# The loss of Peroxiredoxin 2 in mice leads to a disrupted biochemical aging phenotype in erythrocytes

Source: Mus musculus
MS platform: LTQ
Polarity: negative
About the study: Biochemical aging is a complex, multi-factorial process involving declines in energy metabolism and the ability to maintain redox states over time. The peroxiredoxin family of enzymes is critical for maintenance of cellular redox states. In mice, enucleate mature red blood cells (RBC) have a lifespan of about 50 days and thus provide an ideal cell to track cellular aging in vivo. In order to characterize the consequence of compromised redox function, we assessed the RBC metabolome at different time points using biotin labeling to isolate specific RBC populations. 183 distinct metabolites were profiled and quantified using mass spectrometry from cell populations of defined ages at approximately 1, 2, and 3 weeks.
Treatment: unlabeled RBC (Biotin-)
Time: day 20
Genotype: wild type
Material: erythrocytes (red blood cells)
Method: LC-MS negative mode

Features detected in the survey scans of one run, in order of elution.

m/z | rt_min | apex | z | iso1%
732.8 | 5.52 | 5.2e3 | - | -
854.3 | 5.52 | 4.5e3 | - | -
495.7 | 5.52 | 4.1e3 | - | -
336.4 | 5.52 | 3.1e3 | - | -
148.2 | 5.52 | 1.1e4 | - | -
385.5 | 5.52 | 9.7e3 | - | -
118.2 | 5.52 | 7.3e3 | - | -
888.3 | 5.52 | 6.3e3 | - | -
194.4 | 5.52 | 6.0e3 | - | -
238.1 | 5.52 | 4.3e3 | - | -
371.3 | 5.53 | 1.3e4 | - | -
719.6 | 5.53 | 9.9e3 | - | -
887.0 | 5.53 | 8.9e3 | - | -
377.3 | 5.53 | 8.6e3 | - | -
882.8 | 5.53 | 6.8e3 | - | -
396.5 | 5.54 | 1.1e4 | - | -
638.8 | 5.54 | 1.0e4 | 1 | 46
392.7 | 5.54 | 9.6e3 | - | -
661.6 | 5.54 | 9.4e3 | - | -
773.6 | 5.54 | 9.1e3 | - | -
604.6 | 5.54 | 8.1e3 | - | -
177.2 | 5.54 | 7.2e3 | - | -
550.7 | 5.54 | 7.0e3 | - | -
674.4 | 5.54 | 5.6e3 | - | -
906.7 | 5.54 | 5.3e3 | - | -
696.1 | 5.54 | 5.1e3 | - | -
735.4 | 5.54 | 4.6e3 | - | -
538.6 | 5.54 | 4.4e3 | - | -
863.3 | 5.54 | 3.8e3 | - | -
894.5 | 5.54 | 3.6e3 | - | -
861.0 | 5.54 | 3.3e3 | - | -
197.3 | 5.54 | 1.1e4 | - | -
348.4 | 5.54 | 9.6e3 | - | -
778.6 | 5.54 | 7.4e3 | - | -
226.2 | 5.54 | 6.9e3 | - | -
736.6 | 5.54 | 6.4e3 | - | -
655.6 | 5.54 | 5.7e3 | - | -
454.0 | 5.54 | 5.4e3 | - | -
869.4 | 5.54 | 5.1e3 | - | -
776.6 | 5.54 | 5.0e3 | - | -
788.6 | 5.54 | 4.9e3 | - | -
593.8 | 5.54 | 4.8e3 | - | -
216.3 | 5.54 | 4.3e3 | - | -
626.5 | 5.54 | 3.6e3 | - | -
681.4 | 5.54 | 3.5e3 | - | -
590.5 | 5.54 | 3.2e3 | - | -
621.7 | 5.55 | 1.3e4 | - | -
805.8 | 5.55 | 1.2e4 | - | -
662.7 | 5.55 | 1.1e4 | - | -
342.6 | 5.55 | 7.5e3 | - | -
261.2 | 5.55 | 7.4e3 | - | -
706.6 | 5.55 | 5.1e3 | - | -
108.1 | 5.55 | 4.7e3 | - | -
693.7 | 5.55 | 4.2e3 | - | -
859.6 | 5.55 | 1.1e4 | - | -
401.0 | 5.55 | 1.0e4 | - | -
810.1 | 5.55 | 1.0e4 | - | -
356.9 | 5.55 | 9.0e3 | - | -
420.6 | 5.55 | 8.5e3 | - | -
638.0 | 5.55 | 7.8e3 | - | -
100.2 | 5.55 | 6.2e3 | - | -
691.9 | 5.55 | 5.6e3 | - | -
522.9 | 5.55 | 5.6e3 | - | -
704.5 | 5.55 | 3.4e3 | - | -
380.4 | 5.56 | 1.5e4 | - | -
518.6 | 5.56 | 1.2e4 | - | -
174.1 | 5.56 | 7.5e3 | - | -
456.6 | 5.56 | 7.0e3 | - | -
731.6 | 5.56 | 5.9e3 | - | -
815.9 | 5.56 | 5.3e3 | - | -
721.3 | 5.56 | 5.3e3 | - | -
436.3 | 5.56 | 4.7e3 | - | -
521.3 | 5.56 | 4.2e3 | - | -
288.2 | 5.56 | 4.0e3 | - | -
733.5 | 5.56 | 3.8e3 | - | -
323.1 | 5.57 | 1.1e4 | - | -
845.5 | 5.57 | 9.9e3 | - | -
208.2 | 5.57 | 9.1e3 | - | -
654.7 | 5.57 | 8.8e3 | - | -
861.5 | 5.57 | 8.6e3 | - | -
393.2 | 5.57 | 7.6e3 | - | -
469.3 | 5.57 | 7.0e3 | - | -
424.5 | 5.57 | 6.7e3 | - | -
440.4 | 5.57 | 6.2e3 | - | -
266.3 | 5.57 | 5.0e3 | - | -
587.5 | 5.57 | 4.8e3 | - | -
837.6 | 5.57 | 4.2e3 | - | -
594.3 | 5.57 | 4.1e3 | - | -
724.5 | 5.57 | 2.9e3 | - | -
637.0 | 5.57 | 1.5e4 | - | -
296.4 | 5.57 | 1.1e4 | - | -
667.5 | 5.57 | 9.6e3 | - | -
209.1 | 5.57 | 9.3e3 | - | -
775.6 | 5.57 | 5.2e3 | - | -
885.5 | 5.57 | 5.1e3 | - | -
421.3 | 5.57 | 4.9e3 | - | -
422.5 | 5.57 | 4.5e3 | - | -
701.3 | 5.57 | 4.0e3 | - | -
313.4 | 5.58 | 1.3e4 | - | -
102.2 | 5.58 | 1.2e4 | - | -
384.6 | 5.58 | 8.7e3 | - | -
324.3 | 5.58 | 7.9e3 | - | -
862.2 | 5.58 | 6.7e3 | - | -
338.5 | 5.58 | 6.2e3 | - | -
682.5 | 5.58 | 5.4e3 | - | -
556.2 | 5.58 | 5.0e3 | - | -
432.6 | 5.58 | 4.6e3 | - | -
904.8 | 5.58 | 4.4e3 | - | -
788.0 | 5.58 | 3.3e3 | - | -
545.4 | 5.58 | 2.6e3 | - | -
238.2 | 5.58 | 1.9e3 | - | -
870.3 | 5.59 | 1.2e4 | - | -
643.3 | 5.59 | 1.2e4 | - | -
778.5 | 5.59 | 1.0e4 | - | -
883.2 | 5.59 | 1.0e4 | - | -
622.6 | 5.59 | 7.0e3 | - | -
418.4 | 5.59 | 6.5e3 | - | -
823.4 | 5.59 | 5.9e3 | - | -
581.3 | 5.59 | 4.7e3 | - | -
491.3 | 5.59 | 3.5e3 | - | -
441.5 | 5.59 | 1.2e4 | - | -
197.1 | 5.59 | 7.6e3 | - | -
361.3 | 5.59 | 6.6e3 | - | -
696.1 | 5.59 | 6.1e3 | - | -
493.5 | 5.59 | 6.1e3 | - | -
824.3 | 5.59 | 5.5e3 | - | -
639.1 | 5.59 | 5.3e3 | - | -
552.3 | 5.59 | 4.2e3 | - | -
699.4 | 5.59 | 3.9e3 | - | -
710.8 | 5.59 | 3.7e3 | - | -
795.2 | 5.60 | 1.4e4 | - | -
355.2 | 5.60 | 1.1e4 | - | -
438.4 | 5.60 | 4.3e3 | - | -
168.2 | 5.61 | 1.3e4 | - | -
649.7 | 5.61 | 1.1e4 | - | -
732.6 | 5.61 | 7.8e3 | - | -
854.4 | 5.61 | 6.7e3 | - | -
828.6 | 5.61 | 3.7e3 | - | -
830.4 | 5.61 | 1.4e4 | - | -
505.4 | 5.61 | 1.4e4 | - | -
723.7 | 5.61 | 1.3e4 | - | -
220.3 | 5.61 | 1.1e4 | - | -
289.3 | 5.61 | 1.1e4 | - | -
650.7 | 5.61 | 1.1e4 | - | -
414.1 | 5.61 | 1.1e4 | - | -
838.2 | 5.61 | 1.0e4 | - | -
913.0 | 5.61 | 9.4e3 | - | -
471.5 | 5.61 | 8.9e3 | - | -
275.3 | 5.61 | 8.8e3 | - | -
156.2 | 5.61 | 8.4e3 | - | -
599.5 | 5.61 | 8.0e3 | - | -
428.3 | 5.61 | 7.5e3 | - | -
528.2 | 5.61 | 6.6e3 | - | -
690.6 | 5.61 | 5.9e3 | 1 | 71
461.2 | 5.61 | 5.0e3 | - | -
506.4 | 5.62 | 1.3e4 | - | -
440.6 | 5.62 | 1.2e4 | - | -
379.2 | 5.62 | 1.1e4 | - | -
408.6 | 5.62 | 9.9e3 | - | -
555.7 | 5.62 | 9.0e3 | - | -
503.1 | 5.62 | 8.8e3 | - | -
435.4 | 5.62 | 8.8e3 | - | -
811.4 | 5.62 | 8.8e3 | - | -
954.1 | 5.62 | 6.9e3 | - | -
603.5 | 5.62 | 6.4e3 | - | -
786.6 | 5.62 | 6.0e3 | - | -
380.6 | 5.63 | 1.4e4 | - | -
480.6 | 5.63 | 1.3e4 | - | -
504.6 | 5.63 | 1.2e4 | - | -
877.7 | 5.63 | 1.2e4 | 1 | 66
221.2 | 5.63 | 1.1e4 | - | -
722.0 | 5.63 | 1.0e4 | - | -
588.2 | 5.63 | 1.0e4 | - | -
533.4 | 5.63 | 9.4e3 | - | -
263.3 | 5.63 | 8.2e3 | - | -
154.2 | 5.63 | 7.3e3 | - | -
429.2 | 5.63 | 7.2e3 | - | -
437.4 | 5.63 | 5.6e3 | - | -
653.6 | 5.63 | 1.5e4 | - | -
323.3 | 5.63 | 1.3e4 | - | -
764.1 | 5.63 | 1.3e4 | - | -
616.6 | 5.63 | 1.3e4 | - | -
519.4 | 5.63 | 1.2e4 | - | -
842.1 | 5.63 | 1.1e4 | - | -
670.6 | 5.63 | 7.0e3 | - | -
618.7 | 5.63 | 6.0e3 | - | -
880.4 | 5.63 | 5.7e3 | - | -
508.2 | 5.63 | 4.4e3 | - | -
824.7 | 5.63 | 3.9e3 | - | -
302.4 | 5.64 | 1.3e4 | - | -
762.6 | 5.64 | 1.3e4 | - | -
848.1 | 5.64 | 1.2e4 | - | -
193.2 | 5.64 | 1.0e4 | - | -
376.2 | 5.64 | 9.8e3 | - | -
385.5 | 5.64 | 9.3e3 | - | -
747.3 | 5.64 | 9.2e3 | - | -
412.4 | 5.64 | 8.7e3 | - | -
534.2 | 5.64 | 7.0e3 | - | -
386.3 | 5.64 | 6.5e3 | - | -
850.5 | 5.64 | 5.3e3 | - | -
337.4 | 5.64 | 5.2e3 | - | -
716.8 | 5.64 | 5.2e3 | - | -
677.5 | 5.64 | 4.1e3 | - | -
609.6 | 5.64 | 3.0e3 | - | -
837.0 | 5.64 | 1.2e4 | - | -
327.3 | 5.64 | 1.2e4 | - | -
426.4 | 5.64 | 9.7e3 | - | -
289.2 | 5.64 | 9.2e3 | - | -
361.2 | 5.64 | 8.6e3 | - | -
522.4 | 5.64 | 5.4e3 | - | -
498.1 | 5.64 | 4.5e3 | - | -
856.0 | 5.65 | 1.5e4 | - | -
162.3 | 5.65 | 1.4e4 | - | -
629.1 | 5.65 | 1.3e4 | - | -
393.5 | 5.65 | 1.2e4 | - | -
569.4 | 5.65 | 1.2e4 | - | -
230.3 | 5.65 | 1.1e4 | - | -
858.6 | 5.65 | 1.0e4 | - | -
176.2 | 5.65 | 9.2e3 | - | -
264.3 | 5.65 | 6.9e3 | - | -
847.1 | 5.65 | 6.1e3 | - | -
247.2 | 5.65 | 5.3e3 | - | -
660.9 | 5.66 | 1.1e4 | - | -
507.6 | 5.66 | 9.6e3 | - | -
343.8 | 5.66 | 9.5e3 | - | -
774.6 | 5.66 | 8.3e3 | - | -
226.2 | 5.66 | 7.9e3 | - | -
287.3 | 5.66 | 6.7e3 | - | -
217.2 | 5.66 | 5.2e3 | - | -
375.3 | 5.67 | 8.1e3 | - | -
617.9 | 5.67 | 7.3e3 | - | -
693.4 | 5.67 | 4.9e3 | - | -
503.9 | 5.67 | 4.4e3 | - | -
666.9 | 5.67 | 9.2e3 | - | -
208.2 | 5.67 | 8.3e3 | - | -
395.7 | 5.67 | 7.5e3 | - | -
314.2 | 5.67 | 7.3e3 | - | -
654.7 | 5.67 | 7.1e3 | - | -
688.9 | 5.67 | 6.4e3 | - | -
676.6 | 5.67 | 6.4e3 | - | -
196.2 | 5.67 | 5.9e3 | - | -
639.8 | 5.67 | 5.1e3 | - | -
535.6 | 5.67 | 5.0e3 | - | -
843.4 | 5.67 | 4.7e3 | - | -
594.2 | 5.67 | 4.6e3 | - | -
523.8 | 5.67 | 3.3e3 | - | -
557.3 | 5.67 | 3.0e3 | - | -
526.5 | 5.68 | 1.4e4 | - | -
407.4 | 5.68 | 1.3e4 | - | -
312.4 | 5.68 | 1.2e4 | - | -
886.2 | 5.68 | 1.0e4 | - | -
506.0 | 5.68 | 9.9e3 | - | -
495.3 | 5.68 | 9.7e3 | - | -
348.6 | 5.68 | 8.9e3 | - | -
275.2 | 5.68 | 5.4e3 | - | -
118.2 | 5.68 | 5.2e3 | - | -
216.3 | 5.68 | 4.7e3 | - | -
370.5 | 5.68 | 4.2e3 | - | -
836.2 | 5.69 | 1.4e4 | - | -
441.5 | 5.69 | 1.3e4 | - | -
810.2 | 5.69 | 1.0e4 | - | -
357.1 | 5.69 | 9.2e3 | - | -
844.3 | 5.69 | 8.8e3 | - | -
667.9 | 5.69 | 8.3e3 | - | -
340.5 | 5.69 | 6.8e3 | - | -
692.7 | 5.69 | 6.7e3 | - | -
638.9 | 5.69 | 6.2e3 | - | -
140.2 | 5.69 | 5.4e3 | - | -
240.3 | 5.69 | 5.0e3 | - | -
291.2 | 5.69 | 4.8e3 | - | -
597.4 | 5.69 | 4.5e3 | - | -
703.5 | 5.69 | 3.9e3 | - | -
288.2 | 5.69 | 3.3e3 | - | -
452.4 | 5.69 | 1.1e4 | - | -
441.3 | 5.69 | 1.1e4 | - | -
369.3 | 5.69 | 8.0e3 | - | -
747.5 | 5.69 | 7.5e3 | - | -
460.5 | 5.69 | 7.4e3 | - | -
655.2 | 5.69 | 6.3e3 | - | -
260.1 | 5.69 | 4.2e3 | - | -
450.4 | 5.69 | 3.7e3 | - | -
306.2 | 5.69 | 3.7e3 | - | -
295.3 | 5.70 | 1.3e4 | - | -
839.6 | 5.70 | 1.0e4 | - | -
222.2 | 5.70 | 1.0e4 | - | -
418.5 | 5.70 | 9.1e3 | - | -
847.5 | 5.70 | 8.7e3 | - | -
650.8 | 5.70 | 8.2e3 | - | -
817.6 | 5.70 | 7.1e3 | - | -
471.4 | 5.70 | 5.8e3 | - | -
263.3 | 5.70 | 5.8e3 | - | -
458.4 | 5.70 | 4.7e3 | - | -
631.3 | 5.70 | 3.8e3 | - | -
390.2 | 5.70 | 3.7e3 | - | -
543.6 | 5.70 | 3.3e3 | - | -
341.3 | 5.71 | 1.2e4 | - | -
872.9 | 5.71 | 9.1e3 | - | -
412.8 | 5.71 | 8.4e3 | - | -
520.6 | 5.71 | 6.3e3 | - | -
231.1 | 5.71 | 6.1e3 | - | -
530.5 | 5.71 | 5.9e3 | - | -
266.5 | 5.71 | 4.8e3 | - | -
304.4 | 5.71 | 4.5e3 | - | -
545.5 | 5.71 | 4.4e3 | - | -
746.5 | 5.71 | 1.0e4 | - | -
846.7 | 5.71 | 8.2e3 | - | -
502.4 | 5.71 | 7.9e3 | - | -
692.5 | 5.71 | 7.5e3 | - | -
413.6 | 5.71 | 6.9e3 | - | -
358.7 | 5.71 | 6.4e3 | - | -
456.4 | 5.71 | 4.7e3 | - | -
609.6 | 5.71 | 4.6e3 | - | -
268.3 | 5.71 | 4.6e3 | - | -
322.5 | 5.71 | 3.8e3 | - | -
292.2 | 5.71 | 3.7e3 | - | -
769.6 | 5.71 | 3.3e3 | - | -
428.1 | 5.71 | 3.1e3 | - | -
313.4 | 5.72 | 1.2e4 | - | -
422.9 | 5.72 | 9.7e3 | - | -
885.1 | 5.72 | 8.1e3 | - | -
419.5 | 5.72 | 7.2e3 | - | -
160.2 | 5.72 | 7.1e3 | - | -
424.3 | 5.72 | 6.9e3 | - | -
869.2 | 5.72 | 5.9e3 | - | -
587.7 | 5.72 | 4.0e3 | - | -
596.3 | 5.72 | 3.5e3 | - | -
838.5 | 5.73 | 1.2e4 | - | -
108.1 | 5.73 | 7.1e3 | - | -
365.5 | 5.73 | 6.9e3 | - | -
100.2 | 5.73 | 6.4e3 | - | -
272.3 | 5.73 | 4.8e3 | - | -
797.5 | 5.73 | 4.4e3 | - | -
274.3 | 5.73 | 4.3e3 | - | -
780.4 | 5.73 | 3.1e3 | - | -
401.1 | 5.73 | 1.2e4 | - | -
356.3 | 5.73 | 1.2e4 | - | -
420.4 | 5.73 | 8.4e3 | - | -
380.0 | 5.73 | 6.8e3 | - | -
695.6 | 5.73 | 5.7e3 | - | -
382.4 | 5.73 | 5.7e3 | - | -
694.6 | 5.73 | 5.3e3 | - | -
723.5 | 5.73 | 3.5e3 | - | -
687.1 | 5.73 | 2.4e3 | - | -
144.3 | 5.74 | 1.0e4 | - | -
877.9 | 5.74 | 7.5e3 | - | -
437.3 | 5.74 | 7.5e3 | - | -
595.6 | 5.74 | 7.1e3 | - | -
391.2 | 5.74 | 6.9e3 | - | -
823.1 | 5.74 | 6.7e3 | - | -
606.4 | 5.74 | 6.4e3 | - | -
569.7 | 5.74 | 6.1e3 | - | -
443.0 | 5.74 | 5.7e3 | - | -
234.2 | 5.74 | 5.6e3 | - | -
901.8 | 5.74 | 5.2e3 | - | -
567.7 | 5.74 | 4.7e3 | - | -
582.4 | 5.74 | 4.7e3 | - | -
736.7 | 5.74 | 4.3e3 | - | -
591.4 | 5.74 | 3.6e3 | - | -
586.5 | 5.74 | 3.2e3 | - | -
716.6 | 5.75 | 1.2e4 | - | -
400.3 | 5.75 | 1.2e4 | - | -
604.2 | 5.75 | 9.9e3 | - | -
678.7 | 5.75 | 6.5e3 | - | -
767.7 | 5.75 | 5.9e3 | - | -
775.5 | 5.75 | 5.8e3 | - | -
691.7 | 5.75 | 5.8e3 | - | -
704.7 | 5.75 | 5.0e3 | - | -
369.6 | 5.75 | 4.9e3 | - | -
891.6 | 5.75 | 2.1e3 | - | -
807.3 | 5.75 | 1.4e4 | - | -
617.9 | 5.75 | 1.4e4 | 1 | 52
804.3 | 5.75 | 8.1e3 | 1 | 73
653.9 | 5.75 | 6.2e3 | - | -
238.3 | 5.75 | 5.9e3 | - | -
693.6 | 5.75 | 5.8e3 | - | -
427.4 | 5.75 | 5.5e3 | - | -
265.3 | 5.75 | 5.2e3 | - | -
878.5 | 5.75 | 3.8e3 | - | -
853.7 | 5.75 | 3.4e3 | - | -
826.4 | 5.75 | 3.0e3 | - | -
244.1 | 5.76 | 1.1e4 | - | -
197.2 | 5.76 | 9.3e3 | - | -
562.6 | 5.76 | 7.4e3 | - | -
889.6 | 5.76 | 7.0e3 | - | -
358.2 | 5.76 | 6.5e3 | - | -
374.4 | 5.76 | 6.1e3 | - | -
840.6 | 5.76 | 5.7e3 | - | -
247.1 | 5.76 | 5.3e3 | - | -
142.3 | 5.76 | 5.0e3 | - | -
432.3 | 5.76 | 4.3e3 | - | -
428.8 | 5.76 | 3.9e3 | - | -
475.5 | 5.77 | 1.1e4 | - | -
373.5 | 5.77 | 1.1e4 | - | -
177.1 | 5.77 | 9.0e3 | - | -
237.2 | 5.77 | 7.8e3 | - | -
268.6 | 5.77 | 7.5e3 | - | -
342.5 | 5.77 | 5.5e3 | - | -
812.4 | 5.77 | 5.4e3 | - | -
426.3 | 5.77 | 5.0e3 | - | -
379.2 | 5.77 | 5.0e3 | - | -
